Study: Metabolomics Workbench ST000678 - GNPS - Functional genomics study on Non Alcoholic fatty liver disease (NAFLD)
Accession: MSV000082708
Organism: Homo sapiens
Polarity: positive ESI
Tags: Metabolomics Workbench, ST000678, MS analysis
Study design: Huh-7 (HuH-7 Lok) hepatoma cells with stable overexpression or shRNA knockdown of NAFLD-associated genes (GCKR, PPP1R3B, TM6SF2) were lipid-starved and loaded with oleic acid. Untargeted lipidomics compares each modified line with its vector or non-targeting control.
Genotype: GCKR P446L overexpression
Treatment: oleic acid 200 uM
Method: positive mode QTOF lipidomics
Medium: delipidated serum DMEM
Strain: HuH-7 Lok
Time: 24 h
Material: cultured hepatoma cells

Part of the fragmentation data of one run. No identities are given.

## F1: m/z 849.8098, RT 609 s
strong (>30%): 548.4745 549.4776 550.4816 576.5051 577.5084 578.5113
medium (5-30%): 551.4931 604.5311 605.5405 606.5433

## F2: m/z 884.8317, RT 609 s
strong (>30%): 561.4874 575.5022 585.4861 587.5010 589.5156 599.4999 601.5189 613.5182 866.8289 867.7394

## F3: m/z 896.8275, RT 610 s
strong (>30%): 573.4833 575.4995 597.4841 599.4988 625.5159 627.5308 879.7386
medium (5-30%): 339.2880 549.4844 601.5153

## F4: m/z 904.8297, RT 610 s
strong (>30%): 904.8221
medium (5-30%): 88.1133 102.1283 603.5302
weak (<5%): 74.0985 573.4850 575.5012 576.4925 591.5300 605.5270

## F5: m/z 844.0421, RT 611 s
strong (>30%): 545.4508 573.4826 575.4993
medium (5-30%): 519.4369 521.4491 547.4666 549.4826 577.5212 601.5360 827.7188

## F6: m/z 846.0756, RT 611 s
strong (>30%): 547.4697 549.4855 575.5002 603.5315
medium (5-30%): 339.2885 521.4537 573.4849 577.5163 601.5168 829.7250

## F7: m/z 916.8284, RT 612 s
strong (>30%): 88.1139 603.5333 916.8231
medium (5-30%): 605.5410 617.5079 899.7573
weak (<5%): 577.5162 604.5378 616.4993 881.7506

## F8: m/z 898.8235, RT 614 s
strong (>30%): 573.4862 575.4988 599.5006 601.5160 603.5312 627.5324 881.7548
medium (5-30%): 547.4713 574.4905 629.5428

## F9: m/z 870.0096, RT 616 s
strong (>30%): 233.1882 535.4660 547.4697 549.4949 563.5082 571.4564 573.4869 575.5062 601.5256 603.5295

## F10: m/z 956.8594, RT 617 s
strong (>30%): 102.1285 956.8560
weak (<5%): 88.1133

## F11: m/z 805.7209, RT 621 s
strong (>30%): 523.4730 549.4854 551.5049 577.5133
medium (5-30%): 184.0718 521.4665 788.5641
weak (<5%): 186.0846 535.4880

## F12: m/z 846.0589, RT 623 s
strong (>30%): 547.4750 563.4980 573.4909 575.5005 577.5179
medium (5-30%): 547.4536 549.4910 576.5168 591.5604 603.5295

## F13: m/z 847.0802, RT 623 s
strong (>30%): 547.4708 575.5034 577.5175
medium (5-30%): 549.4903 573.4899 601.5252 603.5361
weak (<5%): 523.4655 578.5184 829.7284

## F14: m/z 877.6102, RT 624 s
strong (>30%): 576.5057 577.5090 578.5124 604.5360 605.5400 606.5436
medium (5-30%): 575.5026 579.5245 603.5276 860.7653

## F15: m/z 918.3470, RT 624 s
strong (>30%): 613.8889 918.3486
medium (5-30%): 612.8834 614.8964

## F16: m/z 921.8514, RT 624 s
strong (>30%): 921.8559
medium (5-30%): 102.1287 614.8950 615.9009 616.9000
weak (<5%): 88.1146 606.5521 613.8942 617.9000 879.7410

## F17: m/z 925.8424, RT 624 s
strong (>30%): 601.5189 602.5220 603.5341 604.5374 625.5188 626.5223 628.5377 656.5693 908.7772
medium (5-30%): 627.5347

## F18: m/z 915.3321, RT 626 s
strong (>30%): 610.8704 611.8782 915.3305
medium (5-30%): 612.8826 613.8857
weak (<5%): 591.5209 604.5345 605.5345 609.8633 632.6317

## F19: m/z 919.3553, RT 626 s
strong (>30%): 613.8895 614.8931 919.3510
medium (5-30%): 615.8940
weak (<5%): 612.8839

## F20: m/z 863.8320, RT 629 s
strong (>30%): 563.5007 564.5034 578.5197 590.5201 604.5355
medium (5-30%): 576.5048 577.5170 589.5176 592.5347 603.5320

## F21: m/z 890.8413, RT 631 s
strong (>30%): 589.5157 590.5201 591.5243 604.5362 605.5394
medium (5-30%): 565.5062 592.5350 593.5374 603.5287 873.7759

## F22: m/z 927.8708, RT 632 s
strong (>30%): 603.5307 604.5341 627.5311 628.5345 910.7896
medium (5-30%): 271.2416 289.2520 339.2885 340.2924 892.7803

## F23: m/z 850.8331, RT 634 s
strong (>30%): 551.5013 577.5167
medium (5-30%): 549.4871 579.5323 605.5483
weak (<5%): 833.7565

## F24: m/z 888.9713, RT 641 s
strong (>30%): 589.5145 603.5309
medium (5-30%): 563.4953 565.5172 575.5063 577.5230 591.5295 601.5119 615.5273 871.7739

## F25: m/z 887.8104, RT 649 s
strong (>30%): 605.5462 887.7991
medium (5-30%): 577.5178 603.5325
weak (<5%): 265.2467 575.4887 579.5346 631.5600 869.7651 869.7997

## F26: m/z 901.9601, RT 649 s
strong (>30%): 602.5178 603.5311 604.5308
medium (5-30%): 339.2909 577.5173 578.5188 601.5180 628.5327 629.5356 884.7712

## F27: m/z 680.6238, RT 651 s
strong (>30%): 369.3518 663.4521 680.6299
medium (5-30%): 381.3501 383.3659 495.2602 551.3350 607.3909 663.6010
weak (<5%): 299.2747

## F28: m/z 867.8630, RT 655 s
strong (>30%): 579.5323 580.5360

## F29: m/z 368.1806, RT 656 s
strong (>30%): 88.1132 89.1171
medium (5-30%): 102.1273 273.2589 323.3178 368.1860
weak (<5%): 81.0723 90.1177 102.0952 149.1353

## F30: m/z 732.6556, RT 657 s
strong (>30%): 369.3506
medium (5-30%): 184.0722
weak (<5%): 161.1332 175.1498 287.2805 383.3583 383.3775 673.5748 715.6345 715.6548

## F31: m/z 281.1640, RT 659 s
strong (>30%): 149.0235 150.0270 151.0284
medium (5-30%): 206.0926 207.0913 281.1666
weak (<5%): 121.0287 122.0348 123.0330 205.0866

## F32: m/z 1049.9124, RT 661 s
strong (>30%): 1049.9113
medium (5-30%): 964.8318
weak (<5%): 59.0638 967.8344 989.7654 989.8116 989.8577 1013.8099 1014.8615 1046.5400

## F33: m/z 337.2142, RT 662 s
strong (>30%): 59.0641 337.2134
medium (5-30%): 194.0959 250.2290 254.1475 295.2201
weak (<5%): 133.1010

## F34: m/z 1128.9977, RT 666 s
strong (>30%): 1129.0039
medium (5-30%): 547.4706 549.4869 575.4974 577.5166 601.5173 603.5328 829.7225 857.7531
weak (<5%): 855.7443

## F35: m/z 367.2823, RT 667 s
strong (>30%): 88.1131 89.1165
weak (<5%): 322.3080

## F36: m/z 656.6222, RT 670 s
strong (>30%): 369.3521
medium (5-30%): 309.0367 439.3721 579.3635 591.3682 621.4203 656.6316
weak (<5%): 281.0158 309.0500 439.3862

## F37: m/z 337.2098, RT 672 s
strong (>30%): 59.0637 337.2096
medium (5-30%): 250.2285 295.2181
weak (<5%): 149.1015

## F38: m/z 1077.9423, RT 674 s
strong (>30%): 992.8675 1077.9445
weak (<5%): 59.0612 1000.7819 1017.8305 1017.8717 1019.8889

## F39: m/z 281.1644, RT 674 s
strong (>30%): 149.0234 150.0264 151.0279 281.1642
medium (5-30%): 122.0330 207.0902
weak (<5%): 121.0268 123.0318 205.0849 206.0910

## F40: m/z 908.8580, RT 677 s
strong (>30%): 635.5906 908.8544
medium (5-30%): 495.4354 523.4667 551.5008 579.5326 607.5590 663.6208
weak (<5%): 626.5154 691.6502

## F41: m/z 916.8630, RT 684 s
strong (>30%): 603.5317
medium (5-30%): 575.5004 617.5471
weak (<5%): 296.3302 577.5098 591.5338 593.5845 617.5869 647.6153 856.6609

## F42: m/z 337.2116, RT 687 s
strong (>30%): 59.0631 337.2128
weak (<5%): 216.9478 254.1513 278.1415

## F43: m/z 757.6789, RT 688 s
strong (>30%): 757.6777
medium (5-30%): 367.3413 369.3504
weak (<5%): 159.1079 184.0695 365.3119 370.3509 389.3354 391.3542 616.5226

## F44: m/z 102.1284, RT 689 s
strong (>30%): 60.0474 60.0840 102.1284
medium (5-30%): 58.0679 74.0987
weak (<5%): 57.0734 59.8998 72.0835 84.0829

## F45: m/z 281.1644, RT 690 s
strong (>30%): 149.0234 150.0271 151.0284
medium (5-30%): 206.0895 207.0923 281.1653
weak (<5%): 121.0283 122.0310 123.0328 205.0875

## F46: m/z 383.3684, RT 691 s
strong (>30%): 301.1404 383.3648
medium (5-30%): 287.2764 301.2893
weak (<5%): 161.1314 163.1456 175.1463 189.1641 203.1785 313.2946

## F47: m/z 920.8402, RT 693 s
strong (>30%): 621.5576 649.5888 920.8396
medium (5-30%): 623.5709
weak (<5%): 367.3368 369.3469 647.5772

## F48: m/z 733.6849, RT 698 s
strong (>30%): 733.6788
medium (5-30%): 184.0729 367.3342 369.3500
weak (<5%): 287.2734 301.2925 445.4027 457.3977 579.5159 592.5385

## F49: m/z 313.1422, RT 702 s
strong (>30%): 91.0547 149.0221 313.1436
medium (5-30%): 88.1180 187.0322 205.0877 239.0626 269.0312 296.2188
weak (<5%): 245.2401

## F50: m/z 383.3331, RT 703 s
strong (>30%): 301.1401 383.3307
weak (<5%): 102.1285 177.1634 189.1657 287.2729 301.2801 301.2954 313.2910 323.0071

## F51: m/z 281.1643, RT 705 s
strong (>30%): 149.0229 150.0259 151.0285
medium (5-30%): 206.0880 207.0906 281.1647
weak (<5%): 121.0274 122.0323 123.0323 205.0844

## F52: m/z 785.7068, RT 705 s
strong (>30%): 785.7150
medium (5-30%): 184.0744 369.3535
weak (<5%): 175.1457 185.0744 215.1771 367.3238 367.3444 417.3764 497.4559

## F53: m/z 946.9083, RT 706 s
strong (>30%): 647.6309 946.9062
medium (5-30%): 603.5292 673.6468 675.6642 929.8955
weak (<5%): 621.6160 929.8599

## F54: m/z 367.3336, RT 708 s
strong (>30%): 88.1132 89.1163
medium (5-30%): 367.3358
weak (<5%): 322.3089

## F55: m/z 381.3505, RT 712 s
strong (>30%): 102.1287 103.1321 381.3507
medium (5-30%): 189.1637 299.2729 311.2694
weak (<5%): 60.0821 191.1817 229.1925 271.2433

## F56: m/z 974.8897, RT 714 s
strong (>30%): 649.5870 675.6023 974.8856
weak (<5%): 369.3489 623.5712 647.5704

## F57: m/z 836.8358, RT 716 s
strong (>30%): 537.4804 549.4865 563.5070 577.5052 591.5300 651.5368 819.8058 836.8264
medium (5-30%): 211.2016 577.5238

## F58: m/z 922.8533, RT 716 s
strong (>30%): 623.5726 922.8491
medium (5-30%): 649.5854
weak (<5%): 161.1281 367.3344 369.3483 577.5035 595.5482 621.5648

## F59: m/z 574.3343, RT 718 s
strong (>30%): 149.0230 205.0857 279.1586
medium (5-30%): 296.1857
weak (<5%): 574.3294

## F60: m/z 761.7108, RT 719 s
strong (>30%): 184.0714 761.7126
medium (5-30%): 367.3360 369.3515 473.4330
weak (<5%): 185.0750 301.2862 393.3727 485.4258 759.1360
